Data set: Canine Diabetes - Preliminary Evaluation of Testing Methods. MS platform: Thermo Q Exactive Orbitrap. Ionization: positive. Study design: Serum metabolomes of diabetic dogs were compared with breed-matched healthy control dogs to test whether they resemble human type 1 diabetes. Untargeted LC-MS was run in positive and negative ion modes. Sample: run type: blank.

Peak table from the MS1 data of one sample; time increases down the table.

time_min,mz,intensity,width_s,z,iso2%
0.55,180.044,4.4e5,2,-,-
0.55,189.044,3.2e5,2,-,-
0.55,263.986,2.8e5,2,-,-
0.55,255.231,2.4e5,349,-,-
0.55,191.012,2.2e5,2,-,-
0.55,180.056,2.2e5,3,-,-
0.55,204.968,1.8e5,3,-,-
0.55,204.044,1.7e5,2,-,-
0.55,300.951,1.7e5,1,-,-
0.55,180.008,1.6e5,2,-,-
0.55,241.216,1.6e5,32,-,-
0.55,402.945,1.6e5,2,-,-
0.55,219.044,1.6e5,2,-,-
0.55,462.924,1.5e5,1,-,-
0.55,193.028,1.5e5,3,-,-
0.55,273.463,1.4e5,1,-,-
0.55,85.010,1.3e5,2,-,-
0.55,131.005,1.3e5,2,-,-
0.55,228.080,9.8e4,2,-,-
0.55,217.028,8.7e4,1,-,-
0.55,214.924,8.3e4,1,-,-
0.55,167.998,8.1e4,2,-,-
0.56,225.995,5.7e5,3,-,-
0.56,201.992,5.4e5,2,-,-
0.56,209.005,4.9e5,3,-,-
0.56,159.000,2.3e5,2,-,-
0.56,171.148,2.3e5,32,-,-
0.56,283.262,2.0e5,27,-,-
0.56,72.986,1.9e5,2,-,-
0.56,214.065,1.8e5,2,-,-
0.56,190.994,1.5e5,3,-,-
0.56,264.970,1.4e5,2,-,-
0.56,300.936,1.4e5,2,-,-
0.56,176.997,1.4e5,2,-,-
0.56,202.028,1.4e5,2,-,-
0.56,234.951,1.1e5,2,-,-
0.56,116.034,1.0e5,28,-,-
0.56,216.995,9.8e4,2,-,-
0.56,123.044,5.0e5,31,-,-
0.56,247.943,3.9e5,3,-,-
0.56,173.998,1.6e5,2,-,-
0.56,187.018,1.3e5,2,-,-
0.56,189.033,1.2e5,2,-,-
0.56,200.013,1.1e5,2,-,-
0.56,299.257,1.1e5,25,-,-
0.56,224.927,1.0e5,2,-,-
0.56,217.106,8.1e4,26,-,-
0.57,177.055,1.0e5,25,-,-
0.57,231.970,4.6e5,3,-,-
0.57,208.954,3.5e5,3,-,-
0.57,224.956,2.6e5,3,-,-
0.57,196.961,2.0e5,3,-,-
0.57,249.981,1.5e5,3,-,-
0.57,215.993,1.3e5,1,-,-
0.57,113.529,1.2e5,2,-,-
0.58,127.489,2.2e5,2,-,-
0.58,160.972,1.5e5,5,-,-
0.58,154.907,1.2e5,2,-,-
0.58,119.486,9.3e4,1,-,-
0.58,117.542,8.9e4,2,-,-
0.58,102.535,3.8e5,2,-,-
0.58,101.528,3.6e5,3,-,-
0.58,97.991,3.5e5,3,-,-
0.58,147.989,2.8e5,2,-,-
0.58,190.002,2.7e5,3,-,-
0.58,100.029,2.5e5,3,-,-
0.58,223.928,2.3e5,2,-,-
0.58,123.014,2.2e5,2,-,-
0.58,100.024,2.2e5,2,-,-
0.58,91.524,2.1e5,3,-,-
0.58,114.497,2.1e5,2,-,-
0.58,136.995,1.9e5,2,-,-
0.58,200.972,1.8e5,33,-,-
0.58,130.932,1.8e5,2,-,-
0.58,142.990,1.4e5,2,-,-
0.58,126.489,1.4e5,2,-,-
0.58,187.056,1.4e5,2,-,-
0.58,70.514,1.4e5,3,-,-
0.58,82.014,1.4e5,2,-,-
0.58,108.978,1.3e5,2,-,-
0.58,97.968,1.2e5,7,-,-
0.58,100.932,1.2e5,26,-,-
0.58,108.479,1.2e5,2,-,-
0.58,88.990,1.2e5,1,-,-
0.58,140.002,1.2e5,3,-,-
0.58,102.518,1.1e5,2,-,-
0.58,114.988,1.0e5,1,-,-
0.58,94.521,9.8e4,1,-,-
0.58,123.003,9.1e4,1,-,-
0.58,182.902,5.4e5,2,-,-
0.58,104.009,5.0e5,2,-,-
0.58,132.998,4.8e5,2,-,-
0.58,156.014,4.6e5,2,-,-
0.58,83.536,3.9e5,3,-,-
0.58,98.471,3.9e5,2,-,-
0.58,129.979,3.8e5,2,-,-
0.58,140.962,3.7e5,3,-,-
0.58,210.950,3.6e5,2,-,-
0.58,146.019,3.6e5,2,-,-
0.58,91.024,3.4e5,3,-,-
0.58,91.542,2.9e5,2,-,-
0.58,88.525,2.7e5,3,-,-
0.58,83.037,2.6e5,2,-,-
0.58,141.014,2.4e5,2,-,-
0.58,104.523,2.4e5,2,-,-
0.58,117.484,2.3e5,2,-,-
0.58,140.996,2.2e5,3,-,-
0.58,116.481,1.9e5,2,-,-
0.58,82.022,1.8e5,2,-,-
0.58,181.987,1.7e5,3,-,-
0.58,178.009,1.6e5,2,-,-
0.58,80.992,1.4e5,2,-,-
0.58,89.465,1.3e5,2,-,-
0.58,192.940,1.2e5,2,-,-
0.58,177.957,1.2e5,3,-,-
0.58,93.984,1.1e5,1,-,-
0.58,171.043,1.1e5,1,-,-
0.58,123.040,1.1e5,1,-,-
0.58,171.006,1.1e5,2,-,-
0.58,142.977,1.1e5,2,-,-
0.58,105.963,1.1e5,2,-,-
0.58,100.510,1.1e5,2,-,-
0.58,106.963,1.0e5,3,-,-
0.58,249.938,1.0e5,2,-,-
0.58,88.521,9.8e4,3,-,-
0.58,138.997,9.6e4,2,-,-
0.58,154.967,9.6e4,3,-,-
0.58,206.022,9.4e4,2,-,-
0.58,95.523,9.4e4,2,-,-
0.58,257.933,9.1e4,2,-,-
0.58,239.236,8.9e4,4,-,-
0.58,107.950,8.5e4,5,-,-
0.59,233.966,5.6e5,2,-,-
0.59,168.024,5.3e5,2,-,-
0.59,144.947,4.7e5,2,-,-
0.59,126.937,4.4e5,2,-,-
0.59,199.996,4.2e5,2,-,-
0.59,94.045,3.9e5,2,-,-
0.59,107.476,3.9e5,2,-,-
0.59,203.033,3.7e5,3,-,-
0.59,118.484,3.5e5,2,-,-
0.59,154.993,2.9e5,2,-,-
0.59,108.988,2.7e5,2,-,-
0.59,97.534,2.6e5,2,-,-
0.59,117.983,2.5e5,2,-,-
0.59,208.990,2.5e5,2,-,-
0.59,146.944,2.4e5,2,-,-
0.59,158.971,2.4e5,3,-,-
0.59,128.934,2.3e5,2,-,-
0.59,163.964,2.3e5,3,-,-
0.59,81.014,2.2e5,2,-,-
0.59,214.917,2.1e5,2,-,-
0.59,93.015,2.1e5,2,-,-
0.59,174.025,1.7e5,3,-,-
0.59,202.995,1.7e5,4,-,-
0.59,116.002,1.7e5,3,-,-
0.59,90.020,1.7e5,2,-,-
0.59,251.976,1.4e5,2,-,-
0.59,195.968,1.4e5,4,-,-
0.59,73.532,1.4e5,2,-,-
0.59,164.040,1.4e5,2,-,-
0.59,185.974,1.3e5,2,-,-
0.59,111.020,1.3e5,3,-,-
0.59,271.916,1.3e5,2,-,-
0.59,164.948,1.2e5,5,-,-
0.59,111.541,1.2e5,3,-,-
0.59,226.953,1.2e5,1,-,-
0.59,135.044,1.2e5,4,-,-
0.59,105.492,1.1e5,1,-,-
0.59,181.902,1.0e5,2,-,-
0.59,195.993,1.0e5,4,-,-
0.59,111.995,1.0e5,1,-,-
0.59,122.547,1.0e5,3,-,-
0.59,279.910,9.8e4,1,-,-
0.59,211.002,9.5e4,2,-,-
0.59,107.523,9.0e4,2,-,-
0.59,212.985,8.9e4,1,-,-
0.59,129.992,8.8e4,1,-,-
0.59,146.980,5.7e5,2,-,-
0.59,176.980,4.8e5,3,-,-
0.59,164.029,4.8e5,3,-,-
0.59,177.979,4.1e5,28,-,-
0.59,79.520,3.8e5,3,-,-
0.59,145.954,2.6e5,3,-,-
0.59,189.979,2.3e5,2,-,-
0.59,232.928,2.2e5,2,-,-
0.59,181.056,1.7e5,2,-,-
0.59,109.479,1.5e5,2,-,-
0.59,255.944,1.3e5,2,-,-
0.59,210.986,1.1e5,2,-,-
0.59,155.030,1.1e5,2,-,-
0.59,116.528,1.0e5,3,-,-
0.59,156.966,9.8e4,3,-,-
0.59,109.028,9.1e4,4,-,-
0.59,100.529,9.1e4,1,-,-
0.59,241.939,8.7e4,1,-,-
0.59,139.963,5.0e5,26,-,-
0.59,148.953,2.9e5,2,-,-
0.59,122.998,1.9e5,1,-,-
0.59,123.964,1.5e5,2,-,-
0.59,104.030,1.2e5,2,-,-
0.59,188.978,1.1e5,3,-,-
0.59,114.531,1.0e5,2,-,-
0.59,103.955,9.9e4,2,-,-
0.59,187.999,9.2e4,2,-,-
0.59,124.015,8.3e4,2,-,-
0.60,157.974,3.6e5,4,-,-
0.60,164.024,2.1e5,1,-,-
0.60,106.539,1.4e5,3,-,-
0.60,187.964,1.1e5,4,-,-
0.60,166.022,1.0e5,1,-,-
0.60,252.973,9.2e4,2,-,-
0.60,294.000,7.2e4,1,-,-
0.60,135.945,2.9e5,23,-,-
0.60,174.149,8.1e4,2,-,-
0.60,120.056,7.2e4,46,-,-
0.60,187.169,6.9e4,2,-,-
0.62,125.132,6.7e4,51,-,-
0.62,133.097,1.0e5,1,-,-
0.63,201.992,1.1e5,2,-,-
0.64,235.166,8.2e4,4,-,-
0.64,196.961,1.5e5,2,-,-
0.64,198.957,1.1e5,2,-,-
0.64,125.032,8.5e4,4,-,-
0.64,134.966,2.4e5,2,-,-
0.64,123.041,1.7e5,1,-,-
0.64,195.063,1.2e5,4,-,-
0.64,124.074,1.2e5,4,-,-
0.64,82.945,9.7e4,3,-,-
0.64,115.036,9.5e4,2,-,-
0.64,161.018,8.4e4,2,-,-
0.64,148.935,8.1e4,2,-,-
0.64,420.884,8.0e4,2,-,-
0.64,183.063,7.7e4,5,-,-
0.64,108.042,7.1e4,3,-,-
0.64,168.966,7.0e4,2,-,-
0.65,498.900,5.2e5,1,1,-
0.65,216.922,4.9e5,2,-,-
0.65,83.022,4.6e5,4,-,-
0.65,193.120,4.5e5,3,1,-
0.65,179.068,3.9e5,4,-,-
0.65,137.057,3.9e5,2,-,-
0.65,566.888,3.9e5,1,-,-
0.65,170.957,3.7e5,3,-,-
0.65,195.099,3.7e5,3,-,-
0.65,193.083,3.3e5,4,-,-
0.65,139.036,3.2e5,2,-,-
0.65,356.908,3.1e5,2,-,-
0.65,634.876,3.0e5,1,-,-
0.65,207.135,2.9e5,3,-,-
0.65,124.037,2.7e5,3,-,-
0.65,156.948,2.4e5,2,-,-
0.65,702.863,2.4e5,1,-,-
0.65,209.115,2.1e5,4,-,-
0.65,310.912,2.1e5,2,-,-
0.65,424.896,1.9e5,2,-,-
0.65,135.003,1.8e5,2,-,-
0.65,132.987,1.8e5,2,-,-
0.65,770.851,1.8e5,1,-,-
0.65,177.088,1.7e5,3,-,-
0.65,221.151,1.7e5,4,-,-
0.65,138.052,1.7e5,3,-,-
0.65,163.073,1.6e5,3,-,-
0.65,155.031,1.5e5,3,-,-
0.65,838.839,1.3e5,1,-,-
0.65,191.104,1.3e5,3,-,-
0.65,105.042,1.1e5,2,-,-
0.65,181.047,1.1e5,3,-,-
0.65,223.130,1.1e5,5,-,-
0.65,152.068,1.1e5,4,-,-
0.65,492.884,1.1e5,2,-,-
0.65,446.887,1.1e5,1,-,-
0.65,147.003,1.0e5,2,-,-
0.65,210.977,1.0e5,2,-,-
0.65,440.868,9.8e4,2,-,-
0.65,160.967,9.2e4,1,-,-
0.65,201.073,8.5e4,6,-,-
0.65,152.031,8.2e4,3,-,-
0.65,118.972,8.0e4,2,-,-
0.65,560.871,7.4e4,2,-,-
0.65,224.936,7.1e4,1,-,-
0.65,284.909,7.1e4,2,-,-
0.65,150.053,6.7e4,3,-,-
0.65,180.063,6.7e4,3,-,-
0.65,167.068,5.5e5,3,-,-
0.65,181.083,5.1e5,4,1,-
0.65,174.938,3.6e5,2,-,-
0.65,304.894,3.4e5,2,-,-
0.65,106.950,3.3e5,2,-,-
0.65,236.906,3.1e5,2,-,-
0.65,165.052,3.1e5,3,-,-
0.65,157.047,2.6e5,3,-,-
0.65,142.948,2.5e5,3,-,-
0.65,207.099,2.2e5,4,-,-
0.65,378.899,1.8e5,1,-,-
0.65,164.930,1.7e5,2,-,-
0.65,193.973,1.7e5,3,-,-
0.65,218.919,1.6e5,2,-,-
0.65,171.063,1.6e5,7,-,-
0.65,168.919,1.5e5,3,-,-
0.65,237.146,1.2e5,3,-,-
0.65,352.896,1.0e5,2,-,-
0.65,209.078,9.8e4,5,-,-
0.65,197.078,8.9e4,5,-,-
0.65,167.031,8.6e4,2,-,-
0.65,235.130,7.4e4,4,-,-
0.65,205.119,7.2e4,3,-,-
0.65,185.041,7.1e4,3,-,-
0.65,154.048,7.1e4,3,-,-
0.65,211.984,7.0e4,3,-,-
0.65,239.088,6.8e4,4,-,-
0.65,80.948,3.0e5,3,-,-
0.65,209.946,8.3e4,3,-,-
0.66,158.040,8.0e4,3,-,-
0.67,218.936,1.9e5,1,-,-
0.67,278.903,1.4e5,1,-,-
0.68,275.931,3.9e5,3,-,-
0.68,166.465,3.7e5,3,2,-
0.68,276.927,2.3e5,2,-,-
0.68,412.875,1.0e5,3,-,-
0.68,163.965,1.1e5,303,-,-
0.68,124.974,7.4e4,2,-,-
0.69,372.881,4.2e5,2,1,20
0.69,271.972,4.0e5,2,-,-
0.69,347.953,3.9e5,2,1,14
0.69,186.980,3.5e5,313,-,-
0.69,319.916,3.1e5,2,2,-
0.69,106.050,3.1e5,2,-,-
0.69,145.987,3.0e5,2,-,-
0.69,352.908,2.8e5,3,-,-
0.69,407.919,2.5e5,2,-,-
0.69,136.981,2.1e5,3,-,-
0.69,156.077,1.9e5,1,-,-
0.69,148.489,1.9e5,3,-,-
0.69,336.901,1.8e5,3,-,-
0.69,146.485,1.8e5,2,-,-
0.69,271.923,1.8e5,2,2,-
0.69,252.949,1.6e5,2,-,-
0.69,196.954,1.6e5,2,-,-
0.69,347.895,1.4e5,2,-,-
0.69,176.469,1.3e5,3,-,-
0.69,157.993,1.2e5,64,-,-
0.69,358.905,1.2e5,1,-,-
0.69,277.925,1.1e5,3,-,-
0.69,354.871,9.7e4,2,-,-
0.69,191.999,9.2e4,2,-,-
0.69,126.027,9.2e4,3,-,-
0.69,154.492,9.0e4,2,-,-
0.69,133.979,8.9e4,2,-,-
0.69,184.476,8.4e4,2,-,-
0.69,147.483,8.1e4,2,-,-
0.69,259.963,8.1e4,2,-,-
0.69,414.877,7.4e4,2,-,-
0.69,84.064,7.1e4,56,-,-
0.69,258.924,5.1e5,3,-,-
0.69,280.928,4.2e5,2,2,-
0.69,295.905,4.1e5,2,-,-
0.69,202.951,3.9e5,2,2,-
0.69,174.972,3.5e5,2,-,-
0.69,214.459,3.5e5,2,2,-
0.69,334.898,3.3e5,2,1,-
0.69,296.901,2.8e5,2,-,-
0.69,194.944,2.8e5,2,-,-
0.69,127.476,2.1e5,3,-,-
0.69,197.988,1.9e5,2,-,-
0.69,233.933,1.7e5,2,-,-
0.69,234.939,1.4e5,2,-,-
0.69,281.927,1.4e5,1,-,-
0.69,230.929,1.3e5,2,-,-
0.69,168.503,1.2e5,2,-,-
0.69,320.914,1.0e5,1,-,-
0.69,236.948,9.7e4,2,-,-
0.69,254.910,9.6e4,3,-,-
0.69,349.899,8.7e4,1,-,-
0.69,223.464,8.5e4,2,-,-
0.69,155.042,8.5e4,1,-,-
0.69,301.906,8.2e4,2,-,-
0.69,312.928,7.7e4,2,-,-
0.69,407.862,7.6e4,2,-,-
0.69,276.894,7.3e4,2,-,-
0.69,235.437,7.1e4,2,-,-
0.69,389.908,6.8e4,1,-,-
0.70,262.917,2.2e5,2,-,-
0.70,148.988,1.2e5,3,-,-
0.70,137.480,1.2e5,3,-,-
0.70,111.020,1.1e5,5,-,-
0.70,100.510,8.1e4,5,-,-
0.70,286.920,7.1e4,2,-,-
0.70,133.060,6.6e4,2,-,-
0.70,205.454,2.9e5,3,2,-
0.70,196.448,1.6e5,2,-,-
0.70,253.946,9.5e4,2,-,-
0.70,257.967,6.9e4,2,-,-
0.70,234.951,1.6e5,3,-,-
0.70,216.962,1.4e5,3,-,-
0.70,147.076,1.1e5,1,-,-
0.70,236.937,8.1e4,3,-,-
0.70,216.159,7.1e4,30,-,-
0.71,176.980,2.7e5,3,-,-
0.71,199.996,2.2e5,3,-,-
